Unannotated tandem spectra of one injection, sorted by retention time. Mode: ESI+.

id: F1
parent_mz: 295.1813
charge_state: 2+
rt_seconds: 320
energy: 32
msms:
  56.0496: 23
  72.0809: 40
  74.0601: 74
  84.0444: 51
  84.0809: 29
  86.0963: 23
  118.0866: 30
  129.1023: 100
  203.1016: 21
  240.1345: 34
  250.8939: 18
  295.1813: 29
  359.2677: 16
  488.3078: 16

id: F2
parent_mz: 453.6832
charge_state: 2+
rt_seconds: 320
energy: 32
msms:
  84.0443: 56
  84.0811: 28
  86.0965: 54
  88.0395: 31
  90.0553: 37
  101.0712: 31
  110.0717: 68
  129.1028: 36
  133.0609: 73
  159.0933: 41
  201.1239: 66
  205.0822: 100
  227.0674: 32
  244.0935: 90

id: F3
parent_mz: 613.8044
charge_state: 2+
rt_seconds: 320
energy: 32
msms:
  86.0965: 92
  101.0710: 24
  102.0547: 11
  110.0715: 100
  129.0656: 13
  129.1023: 77
  130.0490: 16
  147.0769: 14
  173.1292: 11
  195.0846: 18
  215.1391: 11
  756.3646: 36
  756.8492: 27
  757.3619: 10

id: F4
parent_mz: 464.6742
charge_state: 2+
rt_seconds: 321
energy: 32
msms:
  70.0652: 100
  72.0809: 29
  84.0445: 36
  84.0811: 16
  86.0965: 55
  101.0711: 17
  110.0713: 85
  120.0810: 44
  129.1019: 23
  133.0617: 21
  436.2092: 19
  436.4514: 14
  499.1754: 15
  526.2537: 15

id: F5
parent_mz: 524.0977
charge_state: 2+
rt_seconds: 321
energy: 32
msms:
  84.0442: 44
  84.0811: 58
  86.0966: 96
  101.0710: 15
  110.0716: 89
  129.1024: 55
  130.0506: 17
  136.0763: 100
  147.0769: 17
  229.1201: 20
  251.1034: 51
  364.1870: 27
  392.1806: 17
  743.0179: 18

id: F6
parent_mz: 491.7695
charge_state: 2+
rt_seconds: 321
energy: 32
msms:
  72.0809: 100
  74.0603: 15
  84.0445: 56
  84.0810: 34
  86.0965: 99
  101.0716: 20
  102.0554: 31
  110.0715: 76
  116.0708: 32
  129.1023: 51
  130.0491: 15
  156.0767: 33
  185.1649: 31
  213.0926: 16

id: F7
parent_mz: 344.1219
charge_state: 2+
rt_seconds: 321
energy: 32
msms:
  70.0291: 79
  70.0655: 45
  74.0238: 29
  88.0392: 19
  110.0719: 93
  130.0657: 55
  159.0921: 66
  188.0711: 59
  212.0545: 100
  253.0936: 64
  302.7911: 17
  321.1211: 22
  368.1208: 27
  572.2071: 18

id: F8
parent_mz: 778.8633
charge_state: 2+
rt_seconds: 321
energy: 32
msms:
  110.0715: 100
  129.1022: 65
  130.0504: 37
  131.1178: 55
  147.0766: 38
  195.0847: 30
  203.1029: 32
  231.0988: 42
  242.1501: 59
  769.8932: 54
  774.3817: 45
  957.1054: 44
  957.4711: 69
  957.8057: 37

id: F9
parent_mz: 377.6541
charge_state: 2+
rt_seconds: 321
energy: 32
msms:
  70.0652: 100
  74.0059: 14
  86.0965: 26
  110.0716: 43
  142.0690: 12
  155.1183: 15
  166.0625: 12
  187.0903: 26
  235.1199: 34
  270.6156: 38
  286.0966: 13
  363.6562: 95
  364.1589: 26
  540.2251: 17

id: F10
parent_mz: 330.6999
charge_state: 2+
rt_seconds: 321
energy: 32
msms:
  56.0498: 19
  72.0809: 75
  74.0601: 87
  84.0445: 44
  84.0809: 45
  86.0965: 28
  90.0551: 73
  129.1023: 100
  203.1028: 38
  240.1334: 22
  272.1785: 71
  272.6799: 17
  430.3035: 21
  472.2753: 20

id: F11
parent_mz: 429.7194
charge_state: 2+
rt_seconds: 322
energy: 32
msms:
  70.0289: 9
  84.0444: 13
  84.0810: 17
  86.0966: 36
  88.0394: 12
  110.0713: 11
  129.1027: 17
  181.0616: 13
  259.1766: 26
  316.6899: 13
  373.1779: 15
  386.2515: 10
  404.2623: 9
  429.7195: 100

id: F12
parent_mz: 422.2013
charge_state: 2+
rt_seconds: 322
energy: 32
msms:
  70.0652: 100
  84.0448: 14
  86.0962: 10
  87.0553: 26
  88.0393: 17
  110.0711: 9
  136.0755: 22
  165.0550: 18
  182.0811: 41
  229.1547: 31
  399.7260: 9
  598.2146: 10
  614.3303: 11
  615.2390: 15

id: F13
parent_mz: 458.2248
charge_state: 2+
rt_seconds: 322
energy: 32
msms:
  72.0811: 82
  84.0441: 58
  84.0807: 65
  86.0965: 72
  110.0723: 81
  128.0711: 22
  129.1022: 100
  201.1232: 78
  202.1278: 28
  239.1505: 21
  240.1333: 18
  328.1151: 21
  399.6905: 21
  449.2299: 18

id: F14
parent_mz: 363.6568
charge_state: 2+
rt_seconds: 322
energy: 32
msms:
  70.0653: 100
  72.0809: 25
  84.0444: 39
  84.0808: 32
  86.0960: 54
  110.0708: 55
  129.1020: 56
  130.0659: 43
  155.1188: 25
  159.0917: 21
  187.0901: 35
  235.1204: 36
  315.1324: 28
  363.6576: 59

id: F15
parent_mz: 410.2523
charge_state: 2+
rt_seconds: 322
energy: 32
msms:
  70.0290: 8
  84.0442: 3
  84.0801: 6
  86.0965: 56
  110.0704: 6
  129.1015: 5
  136.0759: 33
  165.0545: 13
  182.0813: 29
  229.1183: 27
  247.1280: 4
  251.1022: 36
  297.1082: 100
  364.1843: 5

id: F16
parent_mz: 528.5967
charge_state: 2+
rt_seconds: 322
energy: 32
msms:
  83.0603: 11
  84.0445: 59
  84.0810: 41
  86.0965: 95
  101.0710: 20
  102.0550: 36
  110.0715: 100
  129.1024: 37
  130.0509: 23
  136.0762: 16
  140.0707: 11
  147.0775: 15
  185.1649: 33
  213.1625: 14

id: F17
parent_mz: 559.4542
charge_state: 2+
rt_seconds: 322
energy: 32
msms:
  84.0445: 60
  84.0809: 54
  86.0965: 93
  101.0712: 25
  102.0555: 28
  110.0715: 100
  129.1025: 89
  130.0502: 23
  136.0760: 26
  147.0770: 27
  185.1654: 46
  213.1600: 21
  240.1354: 32
  371.2292: 33

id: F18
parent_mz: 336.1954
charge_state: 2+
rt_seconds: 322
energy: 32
msms:
  52.9751: 30
  70.0650: 30
  84.0800: 43
  86.0961: 34
  130.9436: 25
  195.5861: 25
  207.4403: 24
  218.8675: 43
  279.6558: 33
  336.1950: 100
  391.6008: 26

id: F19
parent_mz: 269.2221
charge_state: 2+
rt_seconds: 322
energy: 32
msms:
  54.7493: 30
  68.0701: 31
  84.0809: 59
  86.0958: 100
  90.7264: 28
  110.0711: 29
  112.1114: 31
  128.1135: 42
  237.0772: 38
  253.0850: 68
  253.5820: 49
  260.2104: 31
  260.7083: 56
  392.0775: 57

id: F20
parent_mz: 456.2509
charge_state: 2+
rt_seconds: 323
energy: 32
msms:
  86.0965: 29
  88.0396: 9
  110.0714: 46
  129.1023: 13
  141.1022: 7
  156.1021: 7
  183.1141: 7
  201.1236: 100
  229.1185: 14
  248.1588: 10
  266.1608: 13
  385.2201: 8
  456.2513: 31
  684.3710: 13

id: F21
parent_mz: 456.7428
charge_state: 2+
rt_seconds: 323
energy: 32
msms:
  86.0965: 33
  88.0394: 7
  110.0714: 48
  129.1023: 11
  141.1028: 8
  156.1016: 7
  183.1136: 8
  201.1235: 100
  202.1261: 7
  229.1182: 14
  248.1581: 11
  266.1609: 13
  456.7469: 25
  684.3697: 12

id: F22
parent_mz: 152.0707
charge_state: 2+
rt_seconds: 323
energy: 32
msms:
  72.9372: 15
  84.9598: 100
  88.9527: 42
  91.9388: 14
  104.9482: 44
  104.9636: 19
  105.9650: 26
  106.9636: 45
  107.0491: 65
  110.0600: 15
  111.0235: 30
  125.0391: 17
  134.0598: 18
  152.0722: 65

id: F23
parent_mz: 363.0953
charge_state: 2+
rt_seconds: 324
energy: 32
msms:
  110.0719: 13
  130.0655: 100
  131.0693: 7
  132.0813: 7
  159.0917: 58
  159.1197: 4
  170.0609: 5
  188.0700: 17
  291.0413: 7
  305.5868: 10
  317.0594: 4
  354.0913: 38
  354.5915: 8
  363.0925: 22

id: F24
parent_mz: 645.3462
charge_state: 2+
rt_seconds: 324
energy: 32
msms:
  101.0710: 16
  102.0555: 14
  110.0715: 38
  129.1026: 23
  130.0504: 12
  140.0712: 10
  147.0772: 14
  185.1648: 43
  213.1588: 14
  460.2828: 13
  645.3438: 100
  783.3824: 13
  783.7189: 15
  789.3872: 11

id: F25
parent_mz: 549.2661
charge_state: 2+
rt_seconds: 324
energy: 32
msms:
  84.0446: 66
  84.0806: 34
  86.0965: 78
  101.0707: 27
  102.0549: 27
  110.0713: 100
  129.1022: 51
  130.0497: 25
  136.0748: 28
  147.0756: 28
  185.1648: 38
  186.1251: 15
  213.1604: 16
  715.8707: 14

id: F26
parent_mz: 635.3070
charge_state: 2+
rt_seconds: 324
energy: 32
msms:
  101.0710: 41
  102.0550: 27
  110.0714: 100
  129.1023: 53
  130.0501: 51
  147.0765: 52
  185.1650: 68
  213.1596: 21
  369.1421: 29
  397.1394: 25
  623.5486: 44
  623.7992: 27
  630.3002: 23
  635.3079: 60

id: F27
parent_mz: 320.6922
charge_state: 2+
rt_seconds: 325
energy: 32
msms:
  88.0394: 10
  130.0653: 26
  132.0809: 11
  143.0452: 17
  146.0602: 14
  159.0917: 9
  188.0707: 100
  189.0739: 12
  205.0973: 39
  243.0760: 9
  260.1027: 8
  274.1186: 23
  285.0871: 17
  302.1135: 16

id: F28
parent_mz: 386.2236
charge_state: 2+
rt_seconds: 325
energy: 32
msms:
  84.0811: 83
  110.0715: 78
  129.1028: 50
  147.1118: 24
  275.1218: 21
  377.2174: 55
  377.7221: 26
  386.2228: 100
  460.2763: 27
  514.0003: 16

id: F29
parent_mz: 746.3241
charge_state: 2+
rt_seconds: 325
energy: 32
msms:
  110.0715: 100
  129.1026: 46
  130.0499: 44
  147.0761: 58
  161.0922: 35
  173.1284: 21
  176.1169: 17
  189.0870: 39
  260.1599: 21
  284.1634: 19
  673.2854: 30
  673.7972: 20
  677.3369: 17
  936.4987: 28

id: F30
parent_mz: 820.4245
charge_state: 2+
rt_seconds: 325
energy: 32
msms:
  129.1018: 98
  130.0513: 54
  147.0786: 65
  185.1654: 100
  186.1263: 52
  203.1062: 31
  213.1627: 37
  762.3720: 43
  814.7202: 37
  815.1093: 30
  815.4030: 46
  816.3854: 36
  979.4934: 34
  1021.7779: 33

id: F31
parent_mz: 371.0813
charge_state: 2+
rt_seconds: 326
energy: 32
msms:
  58.9077: 13
  84.0802: 14
  86.0965: 18
  110.0711: 34
  116.0700: 19
  129.1031: 63
  138.1397: 13
  147.0765: 15
  179.0918: 18
  208.0719: 25
  225.0990: 100
  227.8416: 14
  240.1355: 21
  353.1677: 19

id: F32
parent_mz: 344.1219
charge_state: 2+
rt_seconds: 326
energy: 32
msms:
  70.0287: 100
  74.0236: 29
  88.0394: 22
  110.0712: 98
  130.0659: 65
  159.0911: 78
  170.0592: 21
  188.0688: 71
  225.0995: 22
  253.0927: 81
  321.1219: 37
  344.1227: 41
  368.1210: 28
  483.1519: 27

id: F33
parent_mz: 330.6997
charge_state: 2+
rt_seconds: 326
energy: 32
msms:
  72.0809: 43
  84.0450: 56
  86.0961: 60
  98.9839: 57
  106.0509: 100
  129.1022: 58
  140.0701: 51
  188.1283: 55
  197.1295: 65
  203.0995: 58
  231.0997: 44
  272.1848: 39
  322.1729: 39
  393.0862: 39

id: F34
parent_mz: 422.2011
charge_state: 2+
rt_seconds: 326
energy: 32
msms:
  70.0653: 100
  72.0805: 14
  84.0806: 16
  86.0964: 16
  87.0549: 14
  88.0387: 31
  110.0711: 34
  182.0816: 17
  185.0565: 26
  229.1543: 34
  274.1171: 20
  275.1184: 21
  614.3208: 23
  615.2415: 16

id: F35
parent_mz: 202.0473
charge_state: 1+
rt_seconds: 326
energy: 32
msms:
  94.0394: 3
  202.0476: 100

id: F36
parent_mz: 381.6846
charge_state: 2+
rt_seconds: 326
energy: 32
msms:
  70.0289: 54
  74.0603: 33
  84.0446: 33
  98.0598: 39
  171.0766: 82
  189.0870: 60
  202.0474: 36
  217.0816: 36
  304.1602: 33
  336.1718: 100
  364.1646: 36
  372.6809: 31
  417.2459: 70
  546.2879: 79

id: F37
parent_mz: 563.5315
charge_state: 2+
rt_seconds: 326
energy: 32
msms:
  84.0445: 71
  84.0809: 39
  86.0964: 52
  102.0551: 45
  110.0715: 79
  129.1022: 45
  130.0500: 45
  140.0703: 32
  147.0765: 45
  184.1082: 34
  212.1028: 31
  470.1869: 29
  559.2787: 29
  563.5343: 100

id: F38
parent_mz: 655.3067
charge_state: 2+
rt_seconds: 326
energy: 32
msms:
  101.0709: 7
  110.0715: 46
  129.1021: 10
  185.1650: 17
  207.1241: 10
  235.1194: 7
  319.1409: 10
  465.2210: 6
  526.2591: 6
  564.7703: 12
  646.7954: 6
  655.3094: 100
  762.1082: 9
  762.3480: 7

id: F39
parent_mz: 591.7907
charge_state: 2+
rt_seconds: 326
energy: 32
msms:
  84.0445: 39
  84.0808: 25
  86.0965: 100
  110.0713: 81
  129.1024: 37
  130.0500: 22
  147.0766: 22
  156.0769: 32
  186.1243: 37
  587.2960: 23
  591.7965: 74
  683.3003: 26
  751.0328: 33
  751.3680: 40

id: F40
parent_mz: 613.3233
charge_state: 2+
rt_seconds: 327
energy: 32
msms:
  86.0965: 74
  87.0553: 16
  101.0710: 34
  110.0716: 78
  129.1023: 100
  132.0784: 21
  136.0749: 21
  159.0934: 27
  173.1285: 16
  201.1257: 26
  244.0931: 18
  711.6387: 27
  711.9752: 53
  712.3055: 30

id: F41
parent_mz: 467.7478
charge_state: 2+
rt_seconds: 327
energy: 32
msms:
  70.0650: 16
  84.0443: 32
  84.0805: 23
  86.0965: 52
  88.0388: 19
  110.0714: 79
  129.1018: 18
  136.0753: 13
  156.1024: 14
  201.1231: 100
  459.2260: 24
  467.7447: 98
  586.7817: 47
  587.2781: 28

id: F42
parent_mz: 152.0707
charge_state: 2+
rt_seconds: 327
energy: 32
msms:
  72.9370: 17
  84.9598: 100
  88.9528: 61
  91.9387: 19
  104.9479: 53
  104.9632: 23
  105.9649: 41
  106.9637: 55
  107.0492: 82
  110.0592: 20
  111.0236: 38
  125.0390: 19
  134.0596: 22
  152.0716: 87

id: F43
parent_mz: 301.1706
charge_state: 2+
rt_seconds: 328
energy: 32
msms:
  70.0653: 100
  105.0329: 6
  116.0712: 12
  126.0553: 11
  132.5890: 16
  181.1162: 21
  195.1128: 24
  213.1229: 6
  283.0498: 12
  292.1670: 13
  303.0633: 6
  361.2202: 8
  389.2179: 25
  390.2166: 8

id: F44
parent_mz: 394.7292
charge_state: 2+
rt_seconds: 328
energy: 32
msms:
  72.0809: 100
  84.0442: 29
  84.0810: 37
  86.0965: 38
  90.0554: 36
  110.0716: 31
  129.1024: 74
  140.0709: 15
  185.0900: 14
  240.1364: 22
  327.2038: 33
  327.7023: 16
  385.7243: 59
  583.3068: 21

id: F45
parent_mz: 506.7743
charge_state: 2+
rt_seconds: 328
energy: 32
msms:
  86.0965: 36
  87.0554: 11
  88.0394: 10
  110.0714: 61
  129.1024: 23
  201.1235: 100
  229.1186: 18
  266.1612: 19
  343.1619: 10
  349.2078: 9
  447.2455: 10
  486.2679: 9
  497.7703: 10
  506.7756: 83

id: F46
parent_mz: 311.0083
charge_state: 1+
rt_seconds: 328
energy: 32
msms:
  96.9375: 38
  102.9478: 26
  105.0339: 70
  165.9703: 29
  206.9950: 26
  208.8866: 27
  218.8690: 27
  225.0436: 33
  231.0606: 29
  233.9846: 100
  234.9929: 75
  251.9950: 59
  296.9141: 25

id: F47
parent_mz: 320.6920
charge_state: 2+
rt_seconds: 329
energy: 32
msms:
  70.0652: 26
  84.0809: 29
  110.0962: 22
  116.0709: 30
  188.0700: 22
  189.1315: 16
  197.1031: 10
  205.0981: 9
  290.1844: 100
  290.6855: 29
  298.6977: 45
  299.2008: 12
  320.6936: 11
  442.2712: 14

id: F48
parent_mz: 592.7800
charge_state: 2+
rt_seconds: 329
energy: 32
msms:
  84.0445: 33
  84.0807: 28
  86.0965: 54
  101.0716: 16
  110.0714: 100
  129.1026: 32
  130.0506: 11
  147.0764: 13
  173.1292: 11
  201.1239: 60
  589.0435: 11
  704.3472: 27
  714.6956: 49
  715.0249: 22

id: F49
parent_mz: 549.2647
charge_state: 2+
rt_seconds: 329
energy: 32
msms:
  86.0965: 10
  110.0715: 34
  127.0866: 8
  142.0863: 11
  156.0770: 32
  187.1079: 80
  215.1027: 28
  335.1685: 8
  442.2141: 15
  532.2736: 8
  549.2645: 100
  669.3288: 15
  784.3610: 16
  883.4302: 13

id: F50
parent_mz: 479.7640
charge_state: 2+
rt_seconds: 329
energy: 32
msms:
  72.0809: 57
  84.0445: 41
  86.0965: 100
  102.0551: 28
  129.1023: 69
  226.1191: 32
  231.0979: 37
  243.1455: 31
  259.0924: 39
  275.1721: 26
  354.1672: 37
  389.2142: 32
  488.2834: 58
  587.3522: 27

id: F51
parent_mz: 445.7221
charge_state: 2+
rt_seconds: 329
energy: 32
msms:
  84.0809: 10
  86.0966: 32
  110.0714: 90
  120.0810: 74
  129.1022: 17
  195.0883: 23
  253.1192: 14
  305.6678: 15
  336.6613: 10
  379.2037: 70
  379.7035: 20
  393.2014: 19
  436.7205: 9
  445.7218: 100

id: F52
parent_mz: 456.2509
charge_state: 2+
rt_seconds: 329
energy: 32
msms:
  84.0809: 9
  86.0965: 38
  88.0395: 11
  110.0714: 57
  129.1023: 15
  183.1137: 8
  201.1235: 100
  229.1179: 16
  248.1587: 12
  266.1615: 16
  385.2214: 9
  447.2447: 13
  456.2511: 78
  683.3825: 10

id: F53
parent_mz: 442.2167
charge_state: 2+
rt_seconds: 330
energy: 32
msms:
  72.0808: 43
  84.0445: 8
  84.0806: 7
  86.0966: 9
  110.0715: 52
  156.0771: 36
  187.1066: 6
  201.1234: 12
  239.1525: 7
  335.1689: 54
  335.6721: 13
  442.2136: 100
  486.2648: 6
  514.2634: 7

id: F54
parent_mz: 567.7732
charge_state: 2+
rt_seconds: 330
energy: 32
msms:
  84.0445: 37
  84.0807: 25
  86.0965: 46
  110.0715: 100
  129.1025: 39
  136.0755: 16
  147.0775: 13
  489.2393: 12
  530.7699: 24
  545.7775: 78
  546.2800: 41
  563.2969: 20
  563.5067: 17
  563.7818: 12

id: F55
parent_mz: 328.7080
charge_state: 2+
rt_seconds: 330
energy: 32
msms:
  70.0651: 7
  72.0812: 7
  74.0604: 6
  86.0967: 12
  98.9841: 9
  120.0659: 13
  167.1558: 5
  168.1030: 5
  195.1494: 100
  196.1531: 11
  219.6653: 5
  223.1440: 24
  255.1818: 9
  293.1904: 6

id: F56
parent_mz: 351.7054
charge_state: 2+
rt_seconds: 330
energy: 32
msms:
  72.0809: 100
  84.0447: 22
  84.0812: 23
  86.0963: 42
  110.0722: 14
  129.1025: 28
  130.0869: 23
  147.1125: 41
  197.1281: 49
  215.1413: 22
  230.6412: 19
  262.1400: 79
  361.2087: 44
  460.2796: 21

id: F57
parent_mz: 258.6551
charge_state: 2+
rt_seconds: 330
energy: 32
msms:
  56.0499: 34
  84.0446: 100
  84.0808: 52
  85.0284: 26
  86.0968: 64
  104.1066: 34
  129.1025: 89
  179.0711: 32
  211.1196: 17
  240.1359: 44
  250.6950: 28
  258.6568: 32
  371.2290: 18
  389.2412: 29

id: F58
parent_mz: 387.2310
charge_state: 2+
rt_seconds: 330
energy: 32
msms:
  70.0657: 8
  84.0810: 45
  85.5217: 8
  110.0713: 100
  129.1028: 24
  140.9565: 8
  147.1150: 9
  156.0783: 11
  275.1257: 18
  302.7927: 9
  369.2193: 16
  378.2252: 58
  378.7290: 19
  387.2328: 92

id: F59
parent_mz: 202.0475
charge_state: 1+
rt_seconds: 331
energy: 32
msms:
  84.9596: 37
  86.0968: 27
  142.0858: 24
  160.0139: 29
  174.0518: 62
  184.0418: 40
  202.0476: 100

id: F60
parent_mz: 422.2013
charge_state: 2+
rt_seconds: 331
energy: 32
msms:
  70.0289: 14
  70.0652: 100
  87.0553: 37
  88.0395: 14
  167.0459: 8
  185.0558: 27
  229.1549: 38
  255.1082: 7
  386.1777: 7
  422.2032: 12
  581.1981: 8
  598.2207: 10
  614.3262: 17
  615.2525: 9

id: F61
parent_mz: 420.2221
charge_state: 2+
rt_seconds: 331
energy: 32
msms:
  84.0444: 100
  86.0965: 64
  101.0709: 49
  110.0714: 69
  129.0669: 22
  129.1020: 35
  132.1021: 43
  197.1287: 29
  223.1551: 45
  243.1335: 32
  251.1503: 48
  281.6394: 30
  452.2264: 24
  580.2838: 20

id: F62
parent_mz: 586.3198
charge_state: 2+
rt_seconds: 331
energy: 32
msms:
  84.0809: 34
  102.0551: 7
  129.1024: 100
  130.0501: 13
  147.0766: 16
  186.1240: 17
  234.1086: 14
  240.1344: 13
  419.2253: 7
  490.2625: 11
  565.2993: 7
  583.3091: 10
  586.3207: 98
  589.3311: 7

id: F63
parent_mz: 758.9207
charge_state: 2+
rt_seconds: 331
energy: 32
msms:
  105.0659: 10
  129.1023: 23
  130.0500: 4
  147.0763: 8
  181.0610: 4
  186.1237: 5
  216.0978: 19
  240.1352: 4
  260.1602: 5
  685.8831: 5
  687.3636: 4
  731.4070: 4
  758.9235: 100
  786.4351: 5

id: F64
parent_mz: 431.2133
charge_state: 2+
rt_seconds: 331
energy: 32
msms:
  88.0394: 5
  110.0714: 100
  138.0658: 6
  178.1339: 12
  223.1552: 26
  251.1505: 20
  370.1309: 5
  374.6711: 9
  431.2134: 90
  483.2218: 5
  498.1924: 13
  611.2767: 32
  612.2793: 6
  724.3634: 12

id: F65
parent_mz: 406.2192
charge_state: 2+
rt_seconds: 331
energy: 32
msms:
  86.0965: 38
  88.0392: 8
  110.0714: 59
  129.1022: 9
  156.0768: 9
  183.1129: 9
  201.1234: 100
  202.1264: 7
  229.1179: 15
  266.1620: 11
  284.1717: 15
  348.7069: 12
  406.2190: 37
  583.3187: 21

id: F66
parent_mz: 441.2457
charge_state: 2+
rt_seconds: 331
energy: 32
msms:
  84.0444: 23
  84.0809: 29
  86.0964: 58
  110.0714: 99
  129.1024: 24
  201.1234: 100
  254.1233: 31
  309.1186: 23
  326.6392: 25
  364.1190: 27
  423.1642: 49
  423.6621: 29
  432.1657: 74
  432.6572: 32

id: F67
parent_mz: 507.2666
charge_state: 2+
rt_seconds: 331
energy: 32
msms:
  72.0808: 49
  84.0444: 36
  84.0808: 61
  86.0965: 49
  105.0659: 72
  129.1023: 100
  130.0501: 61
  130.1057: 15
  147.0765: 89
  181.0605: 21
  216.0978: 65
  651.8772: 21
  731.4071: 17
  732.4077: 17

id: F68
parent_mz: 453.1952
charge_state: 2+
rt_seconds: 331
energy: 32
msms:
  86.0963: 4
  110.0713: 11
  111.0743: 3
  176.0659: 7
  201.1231: 3
  224.1579: 3
  252.1540: 3
  435.2171: 4
  438.1906: 26
  438.6904: 11
  444.1936: 5
  453.1955: 100
  853.3875: 8
  883.3818: 3

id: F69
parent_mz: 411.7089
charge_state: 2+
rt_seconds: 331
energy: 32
msms:
  84.0444: 100
  86.0964: 70
  101.0712: 22
  110.0714: 94
  132.1022: 31
  197.1284: 34
  223.1555: 42
  243.1339: 45
  251.1502: 50
  308.1631: 18
  365.1956: 19
  394.1925: 17
  434.2146: 21
  452.2253: 24

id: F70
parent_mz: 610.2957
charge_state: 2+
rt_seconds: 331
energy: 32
msms:
  86.0965: 67
  110.0715: 100
  116.0711: 16
  129.1024: 43
  130.0503: 26
  143.0819: 13
  147.0770: 31
  161.0922: 31
  186.1236: 29
  189.0876: 26
  266.1234: 12
  610.2993: 69
  695.3467: 28
  808.4141: 12

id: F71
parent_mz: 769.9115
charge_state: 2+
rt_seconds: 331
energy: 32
msms:
  110.0719: 3
  129.1023: 8
  181.0606: 2
  216.0979: 7
  682.3487: 2
  682.8794: 2
  696.8824: 3
  753.3908: 5
  760.8922: 2
  761.3851: 2
  769.9061: 100
  852.4544: 5
  965.5391: 5
  1093.6296: 3

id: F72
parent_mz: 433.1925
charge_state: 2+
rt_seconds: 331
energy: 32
msms:
  70.0653: 9
  84.0445: 6
  86.0965: 8
  110.0716: 8
  229.1548: 4
  252.0581: 8
  376.1731: 7
  376.6505: 9
  424.6811: 11
  426.8853: 6
  427.2147: 8
  433.1943: 100
  499.2959: 5
  614.3235: 6

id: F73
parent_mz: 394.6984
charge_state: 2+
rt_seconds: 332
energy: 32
msms:
  72.0809: 31
  84.0444: 41
  84.0812: 19
  86.0964: 59
  110.0718: 84
  129.1031: 31
  201.1234: 100
  203.6149: 15
  223.1557: 20
  243.1353: 23
  251.1512: 20
  289.1625: 14
  388.2245: 18
  560.2780: 31

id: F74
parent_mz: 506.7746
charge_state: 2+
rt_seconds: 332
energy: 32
msms:
  72.0809: 49
  84.0443: 33
  84.0809: 50
  86.0964: 46
  105.0659: 63
  129.1024: 100
  130.0501: 57
  147.0765: 80
  181.0612: 21
  216.0975: 62
  347.1633: 27
  368.1772: 20
  651.3758: 23
  731.4070: 32

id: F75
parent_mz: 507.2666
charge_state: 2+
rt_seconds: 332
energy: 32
msms:
  72.0808: 49
  84.0443: 29
  84.0808: 48
  86.0966: 47
  105.0658: 58
  129.1024: 100
  130.0502: 59
  147.0767: 71
  181.0601: 16
  216.0978: 50
  347.6689: 22
  651.8755: 26
  731.4045: 17
  732.4167: 15

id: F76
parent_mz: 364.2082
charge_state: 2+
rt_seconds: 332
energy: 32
msms:
  70.0655: 19
  84.0811: 27
  110.0718: 14
  110.0976: 12
  116.0708: 16
  155.1188: 17
  195.1519: 13
  197.1026: 14
  225.1240: 14
  298.7002: 9
  333.7003: 9
  342.2141: 100
  342.7139: 32
  442.2763: 33

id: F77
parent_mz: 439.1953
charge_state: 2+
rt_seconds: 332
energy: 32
msms:
  72.0808: 10
  84.0444: 16
  86.0964: 20
  87.0552: 9
  110.0715: 100
  130.0661: 6
  164.1183: 8
  201.1239: 7
  209.1394: 18
  237.1346: 8
  253.0942: 7
  334.1509: 8
  352.1636: 8
  434.2041: 7

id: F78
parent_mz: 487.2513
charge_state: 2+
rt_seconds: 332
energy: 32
msms:
  72.0810: 43
  88.0395: 12
  127.0870: 14
  141.1024: 18
  169.0974: 17
  186.1241: 100
  201.1234: 9
  214.1188: 34
  229.1187: 10
  532.2737: 19
  661.3170: 20
  662.3215: 5
  760.3849: 45
  761.3869: 13

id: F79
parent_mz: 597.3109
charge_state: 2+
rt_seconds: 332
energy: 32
msms:
  84.0444: 4
  84.0809: 8
  102.0553: 4
  129.1024: 19
  130.0500: 4
  147.0765: 4
  240.1347: 3
  512.2451: 5
  583.3085: 2
  588.3049: 3
  588.7979: 4
  597.3118: 100
  611.3112: 6
  724.3988: 7

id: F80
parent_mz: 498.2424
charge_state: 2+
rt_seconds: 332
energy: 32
msms:
  72.0809: 6
  84.0444: 2
  141.1021: 2
  169.0977: 2
  186.1240: 10
  214.1187: 5
  369.2000: 3
  433.7208: 12
  434.2221: 4
  489.7311: 3
  498.2426: 100
  532.2771: 2
  765.3418: 2
  973.4996: 3

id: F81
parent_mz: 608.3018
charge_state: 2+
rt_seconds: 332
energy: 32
msms:
  84.0444: 3
  84.0807: 4
  110.0715: 5
  129.0670: 4
  129.1022: 6
  544.2670: 3
  598.3015: 5
  598.7996: 4
  599.2833: 5
  599.7841: 7
  608.3011: 100
  1065.5502: 3
  1193.6217: 7
  1194.5951: 3

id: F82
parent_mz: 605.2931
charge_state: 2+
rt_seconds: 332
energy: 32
msms:
  84.0445: 5
  84.0809: 6
  129.1022: 6
  262.6452: 4
  318.1801: 6
  434.7344: 4
  466.7273: 4
  488.7441: 8
  583.2819: 11
  583.7772: 5
  596.2944: 6
  596.7836: 13
  597.2775: 5
  605.2956: 100

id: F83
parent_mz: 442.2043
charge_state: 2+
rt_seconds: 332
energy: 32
msms:
  72.0808: 39
  84.0805: 7
  86.0965: 9
  110.0718: 12
  127.0855: 8
  141.1019: 13
  169.0977: 15
  186.1239: 100
  201.1224: 9
  214.1185: 72
  229.1163: 12
  313.1858: 33
  432.6697: 18
  442.1978: 39

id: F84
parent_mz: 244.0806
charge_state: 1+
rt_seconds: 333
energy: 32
msms:
  85.0283: 4
  105.1099: 3
  130.0647: 8
  244.0795: 100

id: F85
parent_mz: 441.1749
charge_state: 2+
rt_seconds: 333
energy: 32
msms:
  70.0650: 23
  86.0965: 33
  110.0716: 30
  254.1239: 35
  309.1203: 22
  318.1229: 21
  364.1227: 26
  366.6282: 19
  375.6325: 27
  384.6324: 19
  423.1613: 51
  423.6591: 26
  432.1703: 100
  432.6704: 40

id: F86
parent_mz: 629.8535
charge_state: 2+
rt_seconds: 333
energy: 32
msms:
  110.0716: 26
  129.0683: 12
  129.1024: 68
  130.0495: 14
  147.0767: 18
  186.1243: 18
  196.1451: 16
  214.1555: 18
  234.1088: 14
  240.1356: 12
  620.8507: 31
  621.3443: 47
  621.8405: 16
  629.8518: 100

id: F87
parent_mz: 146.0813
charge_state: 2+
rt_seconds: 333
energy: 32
msms:
  59.8425: 21
  82.0652: 23
  84.0448: 19
  84.9597: 22
  87.0441: 18
  100.0471: 19
  100.0757: 24
  100.1128: 45
  110.0604: 26
  111.0439: 30
  118.0651: 100
  128.0719: 37
  132.9587: 21
  146.0820: 61

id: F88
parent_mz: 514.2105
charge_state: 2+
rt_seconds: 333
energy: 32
msms:
  72.0809: 57
  110.0714: 73
  112.0873: 15
  141.1020: 13
  186.1240: 48
  214.1190: 16
  376.1647: 29
  440.6844: 24
  449.6898: 17
  462.2054: 54
  462.7069: 25
  505.2046: 30
  505.7018: 22
  514.2114: 100

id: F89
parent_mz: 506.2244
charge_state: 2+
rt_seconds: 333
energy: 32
msms:
  72.0808: 15
  129.1020: 11
  186.1240: 9
  338.6529: 18
  347.1661: 69
  347.6641: 19
  368.1761: 43
  368.6796: 13
  377.1788: 10
  432.6965: 17
  441.7030: 20
  497.2207: 15
  497.7159: 13
  506.2251: 100

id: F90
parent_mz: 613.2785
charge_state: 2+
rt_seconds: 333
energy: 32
msms:
  86.0966: 42
  101.0707: 22
  110.0714: 97
  112.0869: 23
  129.1024: 100
  130.0501: 21
  201.1243: 32
  229.1191: 31
  484.2910: 58
  561.7635: 53
  562.2740: 28
  585.3340: 92
  591.2668: 30
  604.2700: 41

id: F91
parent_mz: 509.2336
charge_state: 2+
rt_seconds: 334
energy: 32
msms:
  72.0808: 20
  86.0966: 8
  87.0555: 13
  110.0718: 9
  186.1233: 11
  436.2098: 9
  444.7107: 16
  482.1945: 9
  491.1990: 23
  491.7020: 12
  500.2234: 11
  500.7185: 11
  509.2335: 100
  677.3613: 9

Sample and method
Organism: Homo sapiens
Acquired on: Thermo Q Exactive HF-X Orbitrap
Clinical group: normal semen quality
Material: seminal plasma
Birth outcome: Live birth
Sample: seminal quality: NSQ; chromatography: Reversed phase; Acquity UPLC HSS T3 C18 (100 x 2.1mm, 1.8um)
Project: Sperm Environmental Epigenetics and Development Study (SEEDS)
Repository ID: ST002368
